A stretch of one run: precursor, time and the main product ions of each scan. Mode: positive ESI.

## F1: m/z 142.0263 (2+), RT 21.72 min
(57.0702,100)
(55.0546,46)
(142.0264,19)
(60.0447,17)
(83.0855,15)
(118.9673,15)
(119.0187,11)
(101.0961,7)
(125.1074,3)
(97.0648,3)
(91.6234,3)
(160.0453,3)
(72.0807,2)
(137.0295,2)
(162.5883,2)
(161.9048,2)
(145.9937,2)
(116.9719,2)

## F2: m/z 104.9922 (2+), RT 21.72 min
(87.0441,100)
(88.0756,38)
(95.0491,36)
(61.0287,34)
(79.0542,25)
(98.2498,19)
(77.0387,17)
(97.1199,16)
(86.8533,16)
(108.8173,15)
(92.1775,15)
(98.4234,15)
(52.9735,15)
(69.7850,15)

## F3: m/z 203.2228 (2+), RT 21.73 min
(112.1120,100)
(129.1386,99)
(84.0807,12)
(58.0654,7)
(72.0808,7)
(203.2231,6)
(179.9782,2)
(116.0706,1)

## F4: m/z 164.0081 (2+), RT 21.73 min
(120.9661,100)
(57.0701,25)
(58.0735,24)
(90.0631,22)
(89.0596,19)
(56.0578,9)
(55.0545,8)
(108.0736,4)
(164.0081,4)
(102.0994,4)
(107.0701,3)
(84.0888,2)
(178.5985,2)
(127.3375,2)
(157.6384,2)
(177.9006,2)
(123.5380,2)
(73.2746,2)

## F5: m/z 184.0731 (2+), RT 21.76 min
(184.0733,100)
(86.0964,58)
(124.9998,38)
(60.0810,13)
(104.1070,2)
(98.9840,2)
(125.1074,1)
(71.0729,1)
(60.0136,1)

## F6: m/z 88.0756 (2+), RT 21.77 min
(88.0756,100)
(70.0651,33)
(72.9980,4)
(71.0492,2)
(60.0446,2)
(56.0497,1)

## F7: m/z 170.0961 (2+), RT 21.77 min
(170.0965,100)
(124.0869,31)
(111.0916,20)
(92.0494,8)
(93.0572,7)
(109.0760,5)
(70.0652,3)
(72.0808,2)
(68.0495,2)
(152.0709,1)
(96.0681,1)
(112.0758,1)
(125.0708,1)
(59.0606,1)
(153.0700,1)

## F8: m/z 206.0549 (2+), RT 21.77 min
(146.9818,100)
(86.0964,35)
(206.0552,19)
(84.0808,19)
(116.0527,9)
(129.1023,7)
(132.0903,5)
(130.0861,3)
(85.0840,2)
(131.0895,2)
(131.1065,2)
(150.0264,2)
(130.1059,2)
(88.0216,1)
(147.1128,1)
(182.4319,1)
(189.2937,1)
(121.6672,1)

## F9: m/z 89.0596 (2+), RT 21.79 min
(89.0596,100)
(72.0808,15)
(72.0444,15)
(91.6230,4)
(53.0764,3)
(78.6006,3)
(58.0290,3)
(103.3453,3)
(71.0686,3)
(59.0917,2)

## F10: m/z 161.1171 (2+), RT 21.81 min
(87.0441,100)
(133.0648,34)
(119.9676,15)
(57.0701,14)
(72.0807,12)
(118.9675,8)
(133.1012,7)
(101.7490,6)
(70.6060,6)
(74.0597,6)
(91.5377,6)
(123.7305,6)
(146.0096,6)
(59.0493,6)
(178.3144,6)
(90.8824,6)
(81.0698,6)
(68.0542,6)

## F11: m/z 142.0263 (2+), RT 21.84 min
(57.0702,100)
(55.0545,44)
(142.0264,20)
(118.9674,19)
(83.0855,16)
(119.0189,16)
(60.0446,12)
(101.0961,8)
(97.0648,7)
(160.0456,3)
(137.0295,3)
(72.0807,3)
(91.6213,2)
(98.0962,2)
(59.0494,2)
(101.0082,2)
(79.1020,2)
(70.0652,2)

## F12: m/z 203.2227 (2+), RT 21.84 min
(129.1385,100)
(112.1120,91)
(116.0706,23)
(70.0651,14)
(84.0807,11)
(88.0868,9)
(172.1080,8)
(158.1287,7)
(72.0808,7)
(71.0604,7)
(203.2229,6)
(58.0654,5)
(115.0866,4)
(133.0971,4)

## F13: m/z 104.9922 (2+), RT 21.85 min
(87.0440,100)
(61.0286,23)
(88.0757,20)
(95.0491,19)
(102.6825,14)
(114.3991,14)
(94.0553,13)
(100.7835,13)
(65.1670,11)
(101.1630,11)
(55.2526,11)
(60.1824,10)
(58.5627,10)
(90.5748,10)
(70.8240,10)

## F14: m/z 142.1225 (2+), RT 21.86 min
(57.0702,100)
(55.0545,38)
(142.1227,22)
(119.0189,17)
(60.0446,17)
(118.9674,14)
(83.0854,9)
(101.0961,7)
(137.0295,7)
(125.1072,3)
(97.0648,2)
(116.9719,2)
(160.0459,2)
(59.0494,2)
(97.3180,2)
(69.2877,2)
(92.9494,1)
(83.9566,1)

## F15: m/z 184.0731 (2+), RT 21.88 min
(184.0733,100)
(86.0964,55)
(124.9998,37)
(60.0810,12)
(125.1073,2)
(98.9841,2)
(104.1070,1)
(71.0730,1)
(60.0136,1)

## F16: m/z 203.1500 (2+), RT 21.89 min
(129.1385,100)
(116.0705,95)
(112.1120,94)
(203.1502,94)
(70.0651,70)
(88.0869,49)
(158.1287,39)
(172.1079,31)
(71.0604,28)
(115.0865,19)
(133.0971,17)
(72.0808,15)
(84.0807,9)
(158.0924,8)
(58.0654,6)
(126.1025,4)
(120.9648,3)

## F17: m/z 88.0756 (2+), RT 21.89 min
(88.0756,100)
(70.0652,33)
(72.9981,5)
(71.0492,2)
(60.0446,2)
(53.0389,1)
(56.0497,1)
(91.6226,1)

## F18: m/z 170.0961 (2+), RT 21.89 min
(170.0966,100)
(124.0870,31)
(111.0917,26)
(93.0573,7)
(92.0494,7)
(109.0760,6)
(70.0651,3)
(72.0807,2)
(68.0496,2)
(59.0606,2)
(152.0706,1)
(125.0707,1)
(112.0758,1)
(96.0681,1)
(83.0603,1)

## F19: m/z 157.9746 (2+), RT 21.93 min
(116.9719,100)
(152.9692,37)
(134.9586,11)
(131.9954,8)
(98.9753,8)
(72.0808,7)
(57.9351,6)
(93.9559,5)
(170.9799,5)
(175.9851,5)
(134.9964,5)
(75.9453,4)
(70.0652,4)
(98.9612,4)
(84.0807,3)
(89.1072,3)
(110.0713,2)
(98.0964,2)

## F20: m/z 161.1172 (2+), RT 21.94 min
(87.0440,100)
(119.9675,13)
(133.0648,11)
(133.1014,11)
(119.0855,10)
(57.0702,9)
(72.0808,8)
(118.9674,8)
(59.0494,8)
(105.0700,6)
(135.2269,6)
(72.0443,6)
(124.1631,6)
(174.1661,5)
(165.2619,5)
(86.3057,5)
(156.6198,5)
(77.6086,5)

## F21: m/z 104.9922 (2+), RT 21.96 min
(87.0440,100)
(61.0286,30)
(88.0756,30)
(95.0491,26)
(111.4592,18)
(120.4981,16)
(91.6209,16)
(100.1208,15)
(50.7345,14)
(112.3967,14)
(69.7868,13)
(91.6234,13)
(60.7023,13)
(59.7981,12)

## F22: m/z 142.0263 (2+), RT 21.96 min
(57.0702,100)
(55.0546,38)
(60.0446,17)
(83.0854,11)
(101.0961,8)
(142.0264,3)
(118.9674,2)
(97.0647,2)
(59.0494,2)
(96.0889,2)
(81.0447,2)
(160.6839,2)
(149.9815,2)
(158.6628,2)
(97.9047,2)
(75.6312,2)
(118.7772,2)
(153.4542,2)

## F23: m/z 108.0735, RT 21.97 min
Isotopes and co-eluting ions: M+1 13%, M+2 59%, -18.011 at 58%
(81.0447,100)
(90.0630,10)
(105.8543,1)
(80.0495,1)

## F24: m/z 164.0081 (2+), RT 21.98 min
(120.9661,100)
(57.0702,31)
(58.0735,31)
(89.0597,30)
(90.0630,20)
(56.0578,13)
(55.0545,13)
(102.0995,9)
(84.0889,8)
(107.0704,4)
(164.0084,4)
(122.9645,3)
(174.9327,2)
(175.5430,2)
(153.2983,2)
(90.3468,2)
(100.0212,2)
(116.9635,2)

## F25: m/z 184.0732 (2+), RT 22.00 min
(184.0734,100)
(86.0964,59)
(124.9999,37)
(60.0810,12)
(125.1073,3)
(98.9841,2)
(104.1071,2)
(71.0730,1)
(58.0655,1)

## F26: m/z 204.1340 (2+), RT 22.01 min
(84.0808,100)
(129.1022,83)
(130.0863,60)
(147.1129,35)
(204.1343,17)
(141.1022,11)
(187.1078,11)
(70.0652,9)
(126.0551,8)
(117.0740,8)
(84.0444,8)
(88.0870,7)
(116.0706,7)
(101.1074,7)
(138.0551,6)
(169.0972,6)
(186.1237,5)
(159.1321,5)

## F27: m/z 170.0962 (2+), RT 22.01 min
(170.0966,100)
(111.0917,27)
(124.0870,25)
(92.0494,8)
(93.0572,7)
(109.0761,4)
(70.0652,3)
(72.0808,2)
(68.0495,2)
(59.0606,2)
(83.0603,1)
(112.0757,1)
(96.0681,1)

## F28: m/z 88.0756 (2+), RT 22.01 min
(88.0757,100)
(70.0652,33)
(72.9981,4)
(60.0446,3)
(71.0492,2)
(56.0498,1)
(71.0604,1)

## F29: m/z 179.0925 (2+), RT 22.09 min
(137.0822,100)
(95.0603,23)
(179.0927,10)
(68.0495,4)
(120.0557,4)
(161.0822,3)
(110.0714,2)
(69.0448,1)
(59.0494,1)
(161.0961,1)

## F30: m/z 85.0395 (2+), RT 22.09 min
(67.0544,100)
(85.0396,59)
(68.0496,43)
(58.0653,37)
(91.6221,32)
(57.0701,28)
(67.4618,28)
(93.9437,27)
(77.5407,27)
(86.6369,26)
(86.9515,25)
(58.6521,25)
(51.7853,24)
(79.0802,23)
(88.1313,23)
(78.0698,23)
(51.1949,22)
(52.4351,22)

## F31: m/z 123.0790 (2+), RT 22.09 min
(123.0804,100)
(81.0699,41)
(95.0855,20)
(67.0543,19)
(80.0493,10)
(79.0542,3)
(93.0698,2)
(96.0444,2)
(103.2240,2)
(74.1597,2)
(74.1233,2)
(109.6038,2)
(114.6206,2)
(55.0545,2)
(64.6154,2)
(87.5970,2)
(115.3991,2)
(76.5607,2)

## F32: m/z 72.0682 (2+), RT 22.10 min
(55.0545,100)
(57.0576,26)
(56.0133,3)
(53.0389,3)
(56.0497,2)
(69.6407,2)
(60.4563,2)
(60.7400,2)
(60.0867,2)
(51.7454,2)
(55.9404,1)

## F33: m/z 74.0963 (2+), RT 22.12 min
(74.0964,100)
(56.0498,2)
(57.0338,2)

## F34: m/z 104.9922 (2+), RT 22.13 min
(87.0441,100)
(95.0492,35)
(61.0286,28)
(103.0541,19)
(89.8190,18)
(102.0280,18)
(112.6728,17)
(59.0495,17)
(87.7483,17)
(77.0896,17)
(73.2846,17)
(86.1107,16)
(98.4736,16)
(59.5974,16)
(66.1773,16)
(89.8701,15)
(62.4631,15)
(76.0068,14)

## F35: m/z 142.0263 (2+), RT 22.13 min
(57.0702,100)
(55.0545,40)
(118.9673,22)
(119.0190,20)
(60.0446,17)
(83.0855,15)
(142.0265,15)
(137.0295,8)
(101.0960,8)
(160.0455,7)
(116.9720,4)
(125.1074,3)
(72.0808,3)
(59.0494,3)
(101.0084,3)
(97.0648,3)
(82.0648,2)
(91.6221,2)

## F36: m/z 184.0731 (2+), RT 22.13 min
(184.0732,100)
(86.0963,55)
(124.9998,36)
(60.0810,12)
(125.1073,4)
(98.9841,2)
(71.0729,1)
(84.0807,1)
(104.1069,1)

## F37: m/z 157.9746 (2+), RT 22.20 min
(116.9719,100)
(152.9692,38)
(134.9587,11)
(98.9753,9)
(131.9954,9)
(57.9350,7)
(93.9559,6)
(72.0808,5)
(141.1466,5)
(175.9852,5)
(98.9612,5)
(170.9797,4)
(75.9453,4)
(134.9965,3)
(58.0654,3)
(84.0808,3)
(70.0652,3)
(89.1073,3)

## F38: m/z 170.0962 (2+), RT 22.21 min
(170.0965,100)
(111.0917,23)
(124.0870,18)
(93.0573,8)
(92.0494,7)
(70.0652,3)
(109.0760,2)
(59.0606,2)
(91.6228,1)
(72.0808,1)
(68.0495,1)
(83.0603,1)
(112.0757,1)

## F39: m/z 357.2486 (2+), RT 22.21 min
(357.2491,100)
(112.0505,53)
(72.0808,29)
(142.0863,25)
(229.1544,25)
(84.0808,24)
(124.0757,13)
(70.0652,12)
(242.1495,8)
(152.0706,8)
(102.0550,7)
(170.0812,6)
(298.1757,5)
(101.1073,4)
(129.1022,3)
(56.0498,3)
(208.0716,3)
(207.1129,3)

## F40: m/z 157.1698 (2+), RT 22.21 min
(157.1699,100)
(140.1434,78)
(58.0654,59)
(111.0746,21)
(111.0076,17)
(139.0026,8)
(110.0713,7)
(68.9972,5)
(111.0686,4)
(97.0647,3)
(84.0807,2)
(55.0545,2)
(72.0807,2)
(83.0855,2)
(113.1072,1)
(96.0636,1)
(115.9641,1)
(70.0651,1)

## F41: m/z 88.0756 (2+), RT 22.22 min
(88.0757,100)
(70.0652,36)
(72.9981,3)
(60.0447,2)
(71.0492,2)
(56.0498,1)
(71.0604,1)
(53.0389,1)

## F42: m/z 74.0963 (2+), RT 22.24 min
(74.0964,100)
(56.0498,2)
(57.0338,2)

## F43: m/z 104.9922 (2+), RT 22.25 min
(87.0441,100)
(61.0286,14)
(95.0491,14)
(88.0756,11)
(74.8059,11)
(79.0542,11)
(104.9923,10)
(118.5976,10)
(97.4736,10)
(82.8934,9)
(85.9040,9)
(113.6571,9)
(113.4839,9)
(79.8733,9)
(76.5814,8)
(57.4668,8)
(56.9795,8)
(78.0692,8)

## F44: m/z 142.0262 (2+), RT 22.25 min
(57.0702,100)
(55.0545,50)
(119.0189,31)
(118.9674,26)
(142.0265,23)
(60.0446,17)
(83.0855,15)
(160.0454,9)
(97.0647,9)
(137.0297,8)
(101.0961,5)
(101.0083,4)
(125.1073,4)
(72.0808,3)
(96.0889,3)
(116.9717,3)
(91.6228,3)
(98.0965,3)

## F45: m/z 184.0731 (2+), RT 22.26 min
(184.0733,100)
(86.0964,53)
(124.9998,36)
(60.0810,13)
(125.1073,6)
(104.1069,2)
(98.9841,1)
(84.0807,1)
(143.0104,1)

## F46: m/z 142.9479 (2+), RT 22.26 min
(124.9375,100)
(142.9481,52)
(125.1074,38)
(97.1011,23)
(97.0648,18)
(115.0865,16)
(83.0854,15)
(55.0544,15)
(71.0603,7)
(57.0701,7)
(85.0647,7)
(125.0961,6)
(69.0699,6)
(72.0808,5)
(58.0734,5)
(59.0606,5)
(119.0188,5)
(98.0965,5)

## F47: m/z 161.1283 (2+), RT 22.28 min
(72.0808,100)
(84.0807,29)
(144.1019,28)
(161.1283,4)
(130.0862,2)
(87.0440,1)

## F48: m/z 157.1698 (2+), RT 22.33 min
(157.1699,100)
(140.1433,78)
(58.0654,55)
(111.0076,12)
(111.0746,12)
(139.0025,6)
(68.9971,5)
(110.0712,3)
(84.0807,3)
(140.1070,2)
(111.0683,2)
(97.0648,2)
(83.0855,1)
(115.9639,1)
(70.0652,1)
(91.6208,1)

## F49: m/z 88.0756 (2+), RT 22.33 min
(88.0756,100)
(70.0652,38)
(72.9981,4)
(60.0447,2)
(71.0491,2)
(71.0604,1)
(56.0498,1)
(53.0389,1)

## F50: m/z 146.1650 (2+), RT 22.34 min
(72.0808,100)
(112.1120,24)
(129.1386,20)
(146.1651,19)
(75.0917,10)
(58.0654,6)
(84.0807,5)
(86.0599,1)
(87.0440,1)

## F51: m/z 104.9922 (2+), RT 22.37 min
(87.0441,100)
(95.0492,30)
(61.0287,29)
(79.0543,20)
(88.0756,16)
(91.6208,16)
(117.8236,13)
(83.2003,13)
(85.6605,13)
(104.9927,12)
(57.3084,12)
(69.0336,12)
(50.5483,12)
(82.5023,12)
(85.7702,11)
(78.8888,11)
(64.1380,11)
(75.2347,11)

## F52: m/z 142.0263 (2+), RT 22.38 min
(57.0702,100)
(55.0545,40)
(119.0188,36)
(60.0446,19)
(118.9674,19)
(142.0268,15)
(83.0856,11)
(137.0298,9)
(160.0459,8)
(101.0961,4)
(72.0807,3)
(82.0651,3)
(101.0084,3)
(116.9720,3)
(124.0243,3)
(96.0807,2)
(97.0648,2)
(125.1074,2)

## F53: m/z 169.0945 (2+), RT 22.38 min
(169.0947,100)
(109.0648,28)
(81.0699,17)
(123.0806,14)
(152.0683,11)
(123.1166,9)
(95.0855,7)
(85.0283,7)
(109.1012,6)
(127.0753,3)
(113.0236,3)
(79.0541,2)
(111.0805,2)
(151.0756,2)
(85.0649,2)
(179.8866,2)
(151.0838,2)
(131.2180,2)

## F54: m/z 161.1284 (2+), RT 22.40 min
(72.0808,100)
(144.1019,29)
(84.0808,29)
(161.1284,3)
(130.0863,2)

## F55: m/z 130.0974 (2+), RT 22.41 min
(84.0808,100)
(70.0652,10)
(71.0492,3)
(112.0869,2)
(60.0559,2)

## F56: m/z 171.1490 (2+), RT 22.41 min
(171.1492,100)
(89.0709,92)
(72.0444,62)
(83.0855,17)
(130.0862,5)
(55.0546,5)
(84.0808,3)
(112.0950,2)
(125.0962,1)

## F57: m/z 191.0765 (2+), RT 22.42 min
(191.0767,100)
(84.0808,5)
(73.0284,2)
(70.0652,2)
(173.0960,2)
(116.0706,2)
(130.0863,1)
(76.0504,1)
(131.0899,1)
(85.0841,1)

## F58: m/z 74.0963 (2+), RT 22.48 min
(74.0964,100)
(56.0498,4)
(57.0337,3)

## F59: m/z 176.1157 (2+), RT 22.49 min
(71.0685,100)
(60.0558,95)
(117.0738,90)
(70.0651,83)
(116.0705,39)
(131.1008,35)
(159.0955,33)
(176.1157,21)
(61.0528,20)
(61.0592,19)
(130.0975,11)
(113.0902,10)
(73.0841,6)
(131.0946,6)
(158.1113,6)
(72.0807,6)
(116.9718,6)
(159.0892,5)

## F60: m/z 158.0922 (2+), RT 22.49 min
(158.0921,100)
(116.9719,88)
(152.9692,37)
(70.0652,27)
(112.0869,26)
(116.0706,13)
(141.1467,12)
(98.9753,9)
(131.9954,9)
(134.9587,8)
(58.0654,8)
(72.0808,5)
(57.9351,5)
(170.9799,5)
(93.9559,5)
(175.9852,4)
(75.9453,4)
(134.9964,4)

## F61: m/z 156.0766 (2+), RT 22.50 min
(110.0712,100)
(156.0767,19)
(95.0603,6)
(58.0654,3)
(83.0604,3)
(93.0448,2)
(82.0524,1)
(85.0760,1)
(72.0808,1)

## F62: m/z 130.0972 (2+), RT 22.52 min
(84.0807,100)
(70.0651,15)
(71.0491,4)
(112.0868,3)
(60.0558,2)

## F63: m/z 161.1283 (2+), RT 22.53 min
(72.0808,100)
(84.0807,32)
(144.1019,31)
(130.0862,5)
(161.1282,4)
(87.0440,2)

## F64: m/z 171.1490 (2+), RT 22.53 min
(171.1491,100)
(89.0709,86)
(72.0444,58)
(83.0854,18)
(55.0545,5)
(130.0863,5)
(84.0807,4)
(125.0901,2)
(129.0657,1)

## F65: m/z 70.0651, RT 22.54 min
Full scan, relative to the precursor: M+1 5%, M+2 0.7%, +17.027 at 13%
(70.0652,100)
(68.0496,2)

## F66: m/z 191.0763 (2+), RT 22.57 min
(191.0766,100)
(73.0284,3)
(84.0807,2)
(173.0962,1)
(70.0651,1)
(135.1167,1)
(95.0854,1)
(76.0505,1)

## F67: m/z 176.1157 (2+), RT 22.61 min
(60.0558,100)
(71.0685,99)
(117.0739,82)
(70.0651,80)
(116.0705,35)
(131.1007,32)
(159.0956,26)
(116.9719,22)
(176.1156,18)
(61.0592,18)
(61.0529,16)
(130.0975,12)
(113.0901,11)
(152.9691,8)
(133.9745,7)
(131.0945,7)
(131.9955,6)
(73.0841,6)

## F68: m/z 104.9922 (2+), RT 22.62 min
(87.0441,100)
(95.0491,67)
(61.0286,27)
(88.0757,17)
(66.0915,12)
(86.8464,11)
(63.1822,10)
(67.4575,10)
(74.8254,10)
(50.1306,9)
(50.7543,9)
(58.8919,9)

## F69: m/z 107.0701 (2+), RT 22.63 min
(89.0597,100)
(63.0442,8)
(54.8267,4)
(112.5392,3)
(66.1244,3)
(65.1048,2)

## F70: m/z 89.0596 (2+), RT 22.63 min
(89.0596,100)
(72.0807,17)
(72.0443,16)
(91.6226,6)
(58.0290,4)
(71.0684,4)
(55.0545,4)
(94.5547,4)
(94.5584,4)
(66.1927,3)
(81.0563,3)
(105.6970,3)
(99.0132,3)
(107.9675,3)
(50.2645,2)

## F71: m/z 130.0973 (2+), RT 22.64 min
(84.0807,100)
(70.0652,27)
(130.0972,10)
(71.0492,7)
(112.0869,5)
(60.0558,4)
(56.0497,1)

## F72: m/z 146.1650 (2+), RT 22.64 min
(72.0808,100)
(112.1120,26)
(146.1652,19)
(129.1386,19)
(75.0917,8)
(87.0440,6)
(58.0654,5)
(86.0600,4)
(84.0808,3)
(128.0819,3)
(104.0705,2)
(60.0559,2)

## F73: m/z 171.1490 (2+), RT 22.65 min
(171.1491,100)
(89.0709,88)
(72.0444,59)
(83.0855,17)
(55.0545,6)
(84.0808,3)
(130.0862,2)
(112.0950,1)
(69.0699,1)
(129.0656,1)

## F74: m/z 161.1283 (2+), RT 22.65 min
(72.0808,100)
(84.0807,32)
(144.1019,30)
(87.0441,7)
(130.0862,5)
(161.1278,4)
(133.0647,2)
(102.0550,1)
(119.0857,1)

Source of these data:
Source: Mus musculus
Instrument: Thermo Exactive Plus Orbitrap
Genotype: wild type
Treatment: cystine starvation plus LPS
Method: HILIC, positive mode
Material: bone marrow-derived macrophages
Time: 9 h
Run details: chromatography: HILIC; XBridge BEH Amide (150 x 2.1mm, 2.5um)
Project: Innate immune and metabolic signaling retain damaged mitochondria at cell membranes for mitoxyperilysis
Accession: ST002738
